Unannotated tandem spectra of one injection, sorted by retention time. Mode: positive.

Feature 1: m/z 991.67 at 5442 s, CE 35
478.37 32
479.33 38
480.48 4
496.33 92
497.32 100
498.40 15
510.26 6
511.28 7
599.30 7
600.29 10

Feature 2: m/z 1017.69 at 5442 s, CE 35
478.43 47
496.33 100
504.43 21
510.33 5
522.34 79
536.24 8
625.19 13
679.23 7
958.40 4
999.62 3

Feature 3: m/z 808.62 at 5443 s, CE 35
313.27 8
419.34 15
437.32 1
478.49 3
496.35 100
790.61 2

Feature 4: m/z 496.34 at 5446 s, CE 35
183.97 38
478.33 100

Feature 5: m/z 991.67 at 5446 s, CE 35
478.34 37
479.38 34
480.50 2
496.31 95
497.33 100
498.39 8
510.32 7
511.37 6
599.31 7
600.34 12

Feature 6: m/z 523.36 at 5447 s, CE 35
183.99 100
185.04 15
478.37 21
479.50 2
504.42 25
505.48 49
514.16 8

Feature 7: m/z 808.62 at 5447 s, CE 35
313.29 6
419.33 11
437.23 2
478.34 2
496.36 100
497.05 1
790.60 1

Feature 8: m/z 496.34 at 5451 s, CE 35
183.97 36
478.35 100

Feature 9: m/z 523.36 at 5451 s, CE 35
183.96 100
185.03 25
478.44 19
479.54 2
496.28 2
504.68 11
505.39 68
514.30 5

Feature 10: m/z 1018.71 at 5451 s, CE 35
478.33 35
479.41 16
496.33 100
497.29 41
504.38 29
505.50 13
522.23 63
523.29 34
679.30 11
991.54 14

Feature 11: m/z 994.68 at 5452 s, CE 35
478.29 27
479.43 47
480.39 35
496.34 71
497.34 100
498.38 82
499.43 18
511.47 8
600.29 15
601.28 9

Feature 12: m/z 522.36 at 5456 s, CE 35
183.98 100
184.99 18
478.34 12
504.41 17
505.44 54
514.46 3

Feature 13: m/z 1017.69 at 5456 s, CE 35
478.37 37
479.39 15
496.32 100
497.43 28
504.38 27
522.26 61
523.37 24
625.23 13
679.28 9
991.45 11

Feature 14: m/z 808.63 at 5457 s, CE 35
313.35 6
416.35 1
419.37 12
478.41 3
496.36 100
789.76 1
790.62 2

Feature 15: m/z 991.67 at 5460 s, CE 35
419.26 2
478.44 41
496.31 100
510.50 7
599.35 10
932.68 2
973.20 1

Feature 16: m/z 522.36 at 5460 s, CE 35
183.96 100
504.37 54

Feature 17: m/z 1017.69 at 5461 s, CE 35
478.37 45
479.51 16
496.33 100
497.32 38
504.44 25
505.40 11
510.43 9
522.29 69
523.34 21
625.33 13

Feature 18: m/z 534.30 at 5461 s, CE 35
184.02 17
255.14 4
340.23 2
422.71 2
473.46 2
475.18 100
488.05 3
489.43 2
515.31 3
516.36 62

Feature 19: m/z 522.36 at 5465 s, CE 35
183.97 100
504.38 56

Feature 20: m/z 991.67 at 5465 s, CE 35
419.27 1
478.36 35
496.38 100
510.37 9
599.25 10
932.38 2

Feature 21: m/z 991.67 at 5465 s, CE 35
419.34 1
478.34 39
479.40 6
496.29 100
497.40 13
510.37 7
599.33 10
600.44 1
932.48 2

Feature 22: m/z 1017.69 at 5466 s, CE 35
478.32 43
496.36 100
504.47 24
510.40 8
521.75 10
522.38 62
536.30 4
625.23 9
679.28 8
958.41 6

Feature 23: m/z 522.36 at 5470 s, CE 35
183.99 100
504.40 58

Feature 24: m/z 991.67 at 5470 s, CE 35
419.27 2
478.36 35
496.33 100
510.42 6
599.29 9
932.50 2

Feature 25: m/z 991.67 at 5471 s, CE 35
419.37 1
478.33 36
479.47 11
496.32 100
497.39 31
510.32 7
511.43 2
599.26 10
600.38 4
932.48 2

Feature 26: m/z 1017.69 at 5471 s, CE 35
419.46 2
478.39 41
496.29 100
504.41 22
510.35 7
522.37 57
536.36 2
625.31 11
679.26 6
958.44 3

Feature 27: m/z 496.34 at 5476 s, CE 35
183.99 34
478.33 100

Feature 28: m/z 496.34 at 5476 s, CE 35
184.00 46
185.07 11
478.59 57
479.41 100

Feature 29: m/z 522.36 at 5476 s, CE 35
183.96 100
184.95 15
478.48 2
504.38 23
505.43 48
514.17 1

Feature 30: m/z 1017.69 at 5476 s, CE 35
478.38 27
496.36 100
504.46 26
510.46 8
522.31 62
536.40 3
625.40 13
679.23 7
903.30 2
958.38 3

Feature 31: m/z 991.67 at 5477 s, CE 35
419.56 2
478.37 43
479.45 15
496.31 100
497.35 34
510.37 12
511.39 4
599.32 12
600.36 4
973.28 2

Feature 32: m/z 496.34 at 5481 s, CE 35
183.96 36
478.35 100

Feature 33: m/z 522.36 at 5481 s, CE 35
184.00 100
184.96 16
478.42 2
504.39 23
505.39 47

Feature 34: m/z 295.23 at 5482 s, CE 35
171.07 1
277.13 100

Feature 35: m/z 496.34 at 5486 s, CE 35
184.00 39
478.34 100

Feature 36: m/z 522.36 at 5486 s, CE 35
183.98 100
184.97 23
478.45 2
504.59 11
505.39 76

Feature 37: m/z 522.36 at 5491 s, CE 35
183.99 100
504.40 61

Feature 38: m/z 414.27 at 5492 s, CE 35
151.93 2
245.10 2
263.17 7
304.24 4
332.31 10
333.16 2
350.22 100
395.78 2
396.45 5
397.38 2

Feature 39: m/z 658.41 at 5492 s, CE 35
291.05 11
335.34 10
461.38 100
479.35 41
494.08 13
496.40 11
511.35 17
512.28 23
584.45 17
640.44 40

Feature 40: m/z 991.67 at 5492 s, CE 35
478.30 26
496.36 100
510.42 6
519.21 2
525.69 2
599.22 9
681.43 20
682.37 6
826.37 2
918.93 5

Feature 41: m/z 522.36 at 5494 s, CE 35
184.00 100
504.37 59

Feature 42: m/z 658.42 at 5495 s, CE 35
335.36 23
443.42 22
461.40 100
479.36 28
494.40 13
511.36 11
512.41 16
584.28 11
605.31 13
640.33 25

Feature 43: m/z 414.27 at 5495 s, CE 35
151.71 2
245.30 3
263.23 6
304.40 2
332.21 13
350.30 100
364.98 3
368.15 2
379.38 2
396.38 8

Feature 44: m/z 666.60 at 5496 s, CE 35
522.04 12
568.45 72
584.65 13
608.46 12
610.36 33
620.45 14
630.53 13
647.89 25
648.54 100
649.56 21

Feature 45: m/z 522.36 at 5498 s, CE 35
183.99 100
504.35 60

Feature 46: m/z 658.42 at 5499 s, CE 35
335.24 13
443.42 12
461.30 100
479.38 35
494.39 7
496.33 8
512.38 11
605.30 9
640.18 16
641.41 7

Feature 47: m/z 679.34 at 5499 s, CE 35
337.31 20
401.31 28
425.23 23
439.93 17
535.34 34
563.38 28
590.40 15
619.59 51
660.35 38
661.43 100

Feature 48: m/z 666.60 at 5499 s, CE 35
522.35 23
568.35 37
577.63 14
584.63 17
602.18 38
610.10 32
623.15 21
630.61 16
648.54 100
649.33 17

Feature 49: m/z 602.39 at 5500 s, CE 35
215.04 6
233.12 15
261.02 17
307.23 8
325.14 19
415.42 5
549.42 9
567.18 100
583.77 10
584.89 38

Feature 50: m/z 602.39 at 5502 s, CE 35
215.19 7
233.05 9
260.94 16
307.22 8
325.18 32
548.95 8
566.68 14
567.37 100
584.28 32
585.18 24

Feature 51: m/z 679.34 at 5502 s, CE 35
335.25 41
401.10 69
422.41 31
492.31 32
531.36 48
563.52 30
589.37 30
642.97 49
660.51 100
661.58 68

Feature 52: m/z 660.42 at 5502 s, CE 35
241.08 7
335.29 1
462.41 1
463.39 2
519.42 100
597.25 1
642.38 1

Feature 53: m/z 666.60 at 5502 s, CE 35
387.18 16
522.27 19
554.39 32
568.57 26
584.17 28
603.37 21
610.19 25
634.62 16
648.25 100
648.96 20

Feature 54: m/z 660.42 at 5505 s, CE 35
241.21 6
335.30 1
462.53 1
463.36 1
519.43 100
642.54 2

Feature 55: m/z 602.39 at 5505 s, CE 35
215.08 11
233.22 11
261.14 14
307.18 15
325.13 30
415.36 6
549.25 6
567.24 100
584.27 23
584.92 17

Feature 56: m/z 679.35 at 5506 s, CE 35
492.35 34
507.23 19
509.34 21
581.32 36
588.00 19
643.29 56
647.54 21
649.43 27
660.64 57
661.43 100

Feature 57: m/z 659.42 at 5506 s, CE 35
443.07 8
444.20 9
461.19 20
462.36 100
479.47 8
480.26 36
606.14 16
623.42 12
627.41 9
641.30 22

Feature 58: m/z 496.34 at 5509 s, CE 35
184.05 36
478.41 100

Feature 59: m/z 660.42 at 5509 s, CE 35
241.09 9
335.32 1
462.21 1
519.36 100
642.38 2

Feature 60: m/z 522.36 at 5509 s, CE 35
183.94 100
185.01 23
337.18 1
459.38 1
465.34 1
478.24 1
481.20 1
496.49 1
505.41 94

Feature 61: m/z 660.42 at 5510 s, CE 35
241.16 6
242.08 2
336.34 1
519.41 34
520.45 100
643.26 4

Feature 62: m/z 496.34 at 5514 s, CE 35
184.06 38
478.38 100

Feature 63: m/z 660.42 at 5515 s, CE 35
241.19 8
242.20 3
335.37 2
519.38 41
520.39 100
643.43 3

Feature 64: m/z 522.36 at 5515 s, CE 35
183.94 87
184.99 20
256.58 2
335.57 2
449.26 3
461.27 2
472.35 2
487.59 2
505.38 100
506.45 2

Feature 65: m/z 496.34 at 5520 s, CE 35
184.04 39
478.37 100

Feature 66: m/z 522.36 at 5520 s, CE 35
183.99 100
504.39 95

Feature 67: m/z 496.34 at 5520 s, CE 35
183.98 46
185.02 7
478.48 45
479.38 100

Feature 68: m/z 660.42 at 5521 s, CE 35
241.15 4
242.25 3
336.24 1
519.50 31
520.48 100
643.54 2

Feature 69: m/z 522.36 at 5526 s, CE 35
184.05 95
445.51 1
504.46 100

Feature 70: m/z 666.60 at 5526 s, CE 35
568.58 24
573.23 28
584.39 22
602.36 23
607.52 25
610.33 38
617.46 32
631.29 35
648.13 100
649.44 22

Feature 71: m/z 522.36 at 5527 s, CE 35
184.01 92
184.96 23
216.98 2
335.80 2
463.35 5
477.36 4
479.42 2
495.65 2
504.82 45
505.55 100

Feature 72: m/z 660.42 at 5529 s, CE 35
241.09 8
335.20 2
501.45 1
519.39 100
641.50 1

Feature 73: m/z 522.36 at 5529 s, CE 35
183.97 87
270.56 1
504.38 100

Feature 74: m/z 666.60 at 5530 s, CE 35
568.61 35
581.29 24
607.81 20
610.29 18
614.50 19
617.31 22
620.19 22
648.32 100
649.15 42
650.61 18

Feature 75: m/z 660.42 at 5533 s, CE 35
241.22 7
335.37 2
501.45 2
519.39 100
642.40 3

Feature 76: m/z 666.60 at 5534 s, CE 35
384.17 15
554.10 34
602.51 18
609.34 19
614.32 15
617.32 18
620.10 16
620.80 17
634.79 15
648.62 100

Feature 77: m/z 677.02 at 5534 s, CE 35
491.41 26
579.56 52
608.88 47
616.01 26
629.77 30
641.63 23
645.40 23
653.43 31
658.42 100
659.41 31

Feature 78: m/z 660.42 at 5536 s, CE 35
241.12 7
335.28 1
519.43 100
641.56 1
642.40 3
643.29 1

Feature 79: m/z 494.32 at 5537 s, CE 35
313.27 5
349.26 4
353.34 66
356.25 4
361.16 5
433.10 8
463.36 7
476.31 100
477.77 4
494.70 12

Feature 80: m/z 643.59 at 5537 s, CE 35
289.19 11
316.48 10
335.41 10
336.52 12
471.25 7
545.51 19
582.42 8
607.40 23
611.53 9
625.43 100

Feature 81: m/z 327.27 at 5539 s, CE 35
96.84 3
129.02 3
129.94 3
214.19 6
228.13 4
249.10 4
250.14 5
282.24 5
292.35 4
310.18 100

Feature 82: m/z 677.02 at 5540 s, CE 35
522.75 14
584.28 17
614.16 13
617.90 16
620.50 17
627.68 15
639.96 24
641.01 35
658.53 100
659.51 66

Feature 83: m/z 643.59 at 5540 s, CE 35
335.41 38
545.34 11
563.17 16
583.29 11
594.12 14
607.38 26
611.37 16
615.24 12
625.32 100
626.33 19

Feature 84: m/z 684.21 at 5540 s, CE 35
221.10 4
250.80 4
266.99 8
325.07 7
341.08 53
355.07 19
358.66 5
428.98 100
585.32 6
665.25 16

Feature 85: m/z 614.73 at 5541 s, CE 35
473.93 21
505.34 20
519.46 18
554.55 22
565.12 30
579.29 26
582.89 32
596.36 100
597.41 50
605.30 19

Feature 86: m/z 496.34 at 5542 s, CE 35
183.96 40
478.36 100

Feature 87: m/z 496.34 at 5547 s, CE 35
183.97 37
478.33 100

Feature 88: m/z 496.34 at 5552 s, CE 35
183.95 39
440.06 2
478.36 100

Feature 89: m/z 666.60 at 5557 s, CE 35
595.21 24
599.50 28
606.87 33
609.55 32
610.56 23
613.46 49
620.26 23
634.83 23
648.45 100
649.28 23

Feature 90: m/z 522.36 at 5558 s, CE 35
184.02 58
296.34 1
375.18 1
376.34 1
399.32 1
402.54 1
463.39 1
504.44 100

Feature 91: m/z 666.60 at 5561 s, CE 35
521.16 44
553.60 27
568.45 90
603.85 34
608.63 29
610.49 30
619.88 31
630.16 63
648.13 100
649.14 27

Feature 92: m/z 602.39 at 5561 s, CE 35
215.11 24
233.17 41
261.08 27
307.20 14
325.16 72
531.35 12
549.24 9
567.19 100
584.24 16
584.98 12

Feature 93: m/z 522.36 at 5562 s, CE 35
184.04 96
242.37 2
258.24 2
284.29 3
293.35 3
351.48 3
491.39 2
494.52 2
504.35 100
505.04 12

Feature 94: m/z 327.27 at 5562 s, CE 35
128.97 3
129.96 3
143.08 3
213.07 3
214.11 4
228.08 4
250.10 9
282.19 6
292.27 6
310.17 100

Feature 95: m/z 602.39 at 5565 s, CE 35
215.17 31
233.13 33
261.08 23
307.18 15
325.14 75
531.29 4
549.39 9
567.17 100
584.66 10
585.45 5

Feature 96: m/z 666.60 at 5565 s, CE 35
420.19 19
481.12 21
568.50 39
610.31 55
617.71 19
621.49 19
631.39 20
638.67 36
648.32 100
649.37 78

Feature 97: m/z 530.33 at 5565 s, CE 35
177.04 64
193.07 20
268.18 67
371.33 26
456.37 29
474.45 31
489.61 24
495.40 24
502.27 28
512.39 100

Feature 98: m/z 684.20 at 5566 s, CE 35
324.98 6
341.03 47
355.01 16
358.57 3
428.97 100
585.47 5
586.60 4
625.33 3
665.46 5
666.35 5

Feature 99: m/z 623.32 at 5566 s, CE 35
234.96 11
271.04 10
289.29 60
373.42 11
421.37 10
549.16 23
563.28 23
591.36 15
595.70 24
605.22 100

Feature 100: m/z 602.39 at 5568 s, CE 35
215.17 23
233.19 32
261.04 25
307.21 15
325.19 68
415.27 5
549.21 9
567.21 100
584.15 11
584.99 8

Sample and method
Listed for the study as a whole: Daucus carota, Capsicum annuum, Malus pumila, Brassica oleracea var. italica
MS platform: LTQ-FT (Thermo Fisher Scientific)
This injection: isolate: KDRI2022_SE62_KP002; organism: Brassica oleracea var. italica; tissue: stalk and floret
Dataset: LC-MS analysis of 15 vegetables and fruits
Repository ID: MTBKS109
